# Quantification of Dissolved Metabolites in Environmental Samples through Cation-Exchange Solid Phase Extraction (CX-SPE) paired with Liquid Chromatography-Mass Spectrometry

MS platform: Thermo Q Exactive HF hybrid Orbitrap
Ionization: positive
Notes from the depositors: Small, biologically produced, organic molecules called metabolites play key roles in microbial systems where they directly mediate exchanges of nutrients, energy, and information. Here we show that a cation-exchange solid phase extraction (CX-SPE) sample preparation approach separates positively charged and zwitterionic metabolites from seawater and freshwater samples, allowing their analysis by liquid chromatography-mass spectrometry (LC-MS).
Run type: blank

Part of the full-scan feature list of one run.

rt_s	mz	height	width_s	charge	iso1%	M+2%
337	226.211	1.8e4	31	-	-	-
337	355.102	1.7e4	18	-	-	-
338	369.101	2.2e4	23	-	-	-
338	416.215	1.9e4	10	-	-	-
338	128.071	1.7e4	6	-	-	-
338	156.138	1.7e4	11	-	-	-
339	167.118	1.6e4	5	-	-	-
340	410.374	1.9e4	17	-	-	-
340	421.234	1.7e4	8	-	-	-
340	339.921	1.6e4	13	-	-	-
340	335.978	1.6e4	8	-	-	-
340	245.150	1.5e4	6	-	-	-
341	140.959	2.3e4	71	-	-	-
341	182.118	1.6e4	20	-	-	-
342	319.055	1.6e4	9	-	-	-
342	140.107	2.1e4	81	-	-	-
342	82.049	2.0e4	22	-	-	-
342	344.229	1.5e4	9	-	-	-
342	94.053	1.5e4	7	-	-	-
344	439.211	1.7e4	27	-	-	-
344	82.053	1.7e4	8	-	-	-
344	158.118	1.7e4	13	-	-	-
344	163.123	1.5e4	8	-	-	-
345	474.145	2.2e4	33	-	-	-
345	218.211	2.0e4	39	-	-	-
345	283.165	1.7e4	9	-	-	-
345	312.041	1.6e4	19	-	-	-
345	96.058	1.5e4	18	-	-	-
347	290.269	7.5e4	362	-	-	-
347	210.185	2.3e4	12	-	-	-
347	147.984	2.0e4	71	-	-	-
347	151.012	1.9e4	15	-	-	-
347	145.097	1.8e4	9	-	-	-
347	251.985	1.7e4	9	-	-	-
347	257.165	1.7e4	9	-	-	-
347	261.160	1.7e4	34	-	-	-
347	128.071	1.5e4	8	-	-	-
348	146.118	4.1e4	35	-	-	-
348	314.179	2.7e4	136	-	-	-
348	319.055	2.2e4	8	-	-	-
348	217.107	1.7e4	19	-	-	-
348	467.147	1.5e4	7	-	-	-
349	246.243	4.7e4	146	-	-	-
349	484.058	3.0e4	37	-	-	-
349	234.185	2.4e4	38	-	-	-
349	399.347	2.4e4	58	-	-	-
349	418.018	2.2e4	47	-	-	-
349	289.176	2.1e4	38	-	-	-
349	406.204	2.0e4	12	-	-	-
349	211.294	2.0e4	18	-	-	-
349	130.061	1.9e4	23	-	-	-
349	119.086	1.9e4	38	-	-	-
349	316.321	1.8e4	7	-	-	-
349	108.056	1.8e4	10	-	-	-
349	164.093	1.7e4	6	-	-	-
349	388.197	1.6e4	10	-	-	-
350	133.064	4.8e4	387	-	-	-
350	578.274	2.3e4	67	-	-	-
350	370.234	2.1e4	19	-	-	-
350	352.321	1.9e4	29	-	-	-
350	461.139	1.8e4	25	-	-	-
350	108.081	1.7e4	18	-	-	-
350	140.068	1.7e4	8	-	-	-
350	138.055	1.7e4	14	-	-	-
350	316.176	1.5e4	8	-	-	-
351	717.127	2.0e4	46	-	-	-
351	215.103	1.9e4	34	-	-	-
351	212.165	1.8e4	16	-	-	-
351	228.215	1.7e4	9	-	-	-
351	252.138	1.6e4	10	-	-	-
352	308.197	1.6e4	10	-	-	-
353	137.071	2.1e4	119	-	-	-
354	312.276	4.4e4	279	-	-	-
354	371.327	2.1e4	9	-	-	-
354	137.082	1.9e4	29	-	-	-
354	127.062	1.6e4	11	-	-	-
355	126.078	3.3e4	16	-	-	-
355	141.102	1.9e4	63	-	-	-
355	131.082	1.7e4	7	-	-	-
356	136.971	2.4e4	118	-	-	-
356	708.512	2.0e4	21	-	-	-
356	493.327	1.7e4	36	-	-	-
356	414.991	1.6e4	11	-	-	-
357	132.102	7.8e4	38	-	-	-
357	91.042	2.9e4	292	-	-	-
357	331.202	2.4e4	96	-	-	-
357	67.030	2.3e4	33	-	-	-
357	302.138	2.2e4	54	-	-	-
357	149.060	1.7e4	17	-	-	-
357	344.228	1.7e4	5	-	-	-
357	85.040	1.6e4	29	-	-	-
358	143.084	8.8e4	14	-	-	-
358	358.234	2.4e4	67	-	-	-
358	251.985	2.1e4	62	-	-	-
358	474.145	1.8e4	19	-	-	-
358	181.170	1.5e4	7	-	-	-
359	297.160	3.5e4	120	-	-	-
359	244.133	2.7e4	216	-	-	-
359	214.127	2.6e4	101	-	-	-
359	245.096	2.4e4	45	-	-	-
359	177.113	1.9e4	20	-	-	-
359	185.129	1.8e4	8	-	-	-
359	150.091	1.6e4	31	-	-	-
359	185.165	1.6e4	9	-	-	-
359	343.296	6.5e4	106	-	-	-
359	369.101	2.8e4	31	-	-	-
359	227.164	2.7e4	30	-	-	-
359	151.033	2.6e4	252	-	-	-
359	401.207	2.2e4	8	-	-	-
359	211.294	2.0e4	6	-	-	-
359	86.097	2.0e4	32	-	-	-
359	242.285	1.8e4	9	-	-	-
359	204.125	1.7e4	12	-	-	-
359	406.057	1.7e4	19	-	-	-
359	154.123	1.6e4	8	-	-	-
359	318.155	1.6e4	7	-	-	-
359	386.977	1.5e4	8	-	-	-
360	261.121	2.6e4	59	-	-	-
360	61.049	1.9e4	38	-	-	-
360	163.087	1.8e4	11	-	-	-
360	108.081	1.8e4	24	-	-	-
360	152.071	1.6e4	50	-	-	-
360	245.194	1.6e4	9	-	-	-
360	289.249	1.6e4	10	-	-	-
361	210.185	2.0e4	42	-	-	-
361	298.176	1.8e4	10	-	-	-
361	135.067	1.6e4	20	-	-	-
362	97.084	8.0e4	25	-	-	-
362	98.091	2.5e4	25	-	-	-
362	158.118	2.0e4	22	-	-	-
362	209.013	1.8e4	39	-	-	-
362	111.075	1.8e4	8	-	-	-
362	124.112	1.6e4	11	-	-	-
362	370.186	1.4e4	13	-	-	-
363	200.134	1.0e5	25	-	-	-
363	140.068	1.8e4	10	-	-	-
363	117.103	1.5e4	10	-	-	-
364	78.956	2.2e4	39	-	-	-
364	445.667	1.9e4	8	-	-	-
365	179.118	2.2e4	89	-	-	-
366	319.055	1.8e4	10	-	-	-
366	399.347	1.7e4	17	-	-	-
367	180.160	2.6e4	218	-	-	-
367	191.129	1.9e4	34	-	-	-
367	100.051	1.7e4	34	-	-	-
367	286.202	1.6e4	23	-	-	-
367	100.087	1.5e4	14	-	-	-
368	153.102	2.5e4	207	-	-	-
368	135.044	1.6e4	17	-	-	-
369	411.261	2.8e4	215	-	-	-
369	247.166	2.6e4	85	-	-	-
369	371.327	2.3e4	34	-	-	-
369	255.207	2.0e4	38	-	-	-
369	251.223	2.0e4	15	-	-	-
369	354.337	2.0e4	8	-	-	-
369	139.074	1.6e4	9	-	-	-
369	281.150	1.6e4	7	-	-	-
370	143.118	2.2e4	9	-	-	-
370	452.322	2.0e4	26	-	-	-
370	218.211	1.8e4	24	-	-	-
370	82.053	1.7e4	12	-	-	-
371	250.144	2.8e4	37	-	-	-
371	240.232	1.7e4	9	-	-	-
371	130.061	1.7e4	7	-	-	-
372	127.050	1.8e4	31	-	-	-
372	61.062	1.8e4	24	-	-	-
372	504.124	1.7e4	11	-	-	-
372	216.067	1.5e4	10	-	-	-
372	406.223	1.5e4	8	-	-	-
372	200.164	1.5e4	16	-	-	-
373	164.107	2.1e4	74	-	-	-
373	143.040	1.7e4	9	-	-	-
374	222.113	3.8e4	28	-	-	-
374	212.901	2.0e4	22	-	-	-
375	138.969	2.1e4	21	-	-	-
375	147.984	1.7e4	10	-	-	-
375	165.139	1.6e4	7	-	-	-
375	289.176	1.6e4	19	-	-	-
375	170.027	2.0e4	17	-	-	-
375	209.013	1.7e4	8	-	-	-
375	140.107	1.6e4	6	-	-	-
376	210.113	7.1e4	36	-	-	-
376	256.264	1.8e4	9	-	-	-
376	298.177	1.6e4	7	-	-	-
376	86.097	1.5e4	9	-	-	-
377	177.114	2.2e4	20	-	-	-
378	445.667	1.9e4	13	-	-	-
378	117.103	1.9e4	17	-	-	-
378	167.118	1.8e4	13	-	-	-
378	216.124	1.7e4	17	-	-	-
379	388.197	1.7e4	15	-	-	-
380	257.165	2.5e4	16	-	-	-
380	234.185	2.4e4	19	-	-	-
380	663.453	2.0e4	25	-	-	-
380	352.047	1.6e4	15	-	-	-
381	191.129	1.6e4	14	-	-	-
382	195.027	8.6e4	28	-	-	-
382	398.126	4.5e4	24	-	-	-
382	406.204	2.4e4	23	-	-	-
382	207.124	2.3e4	102	-	-	-
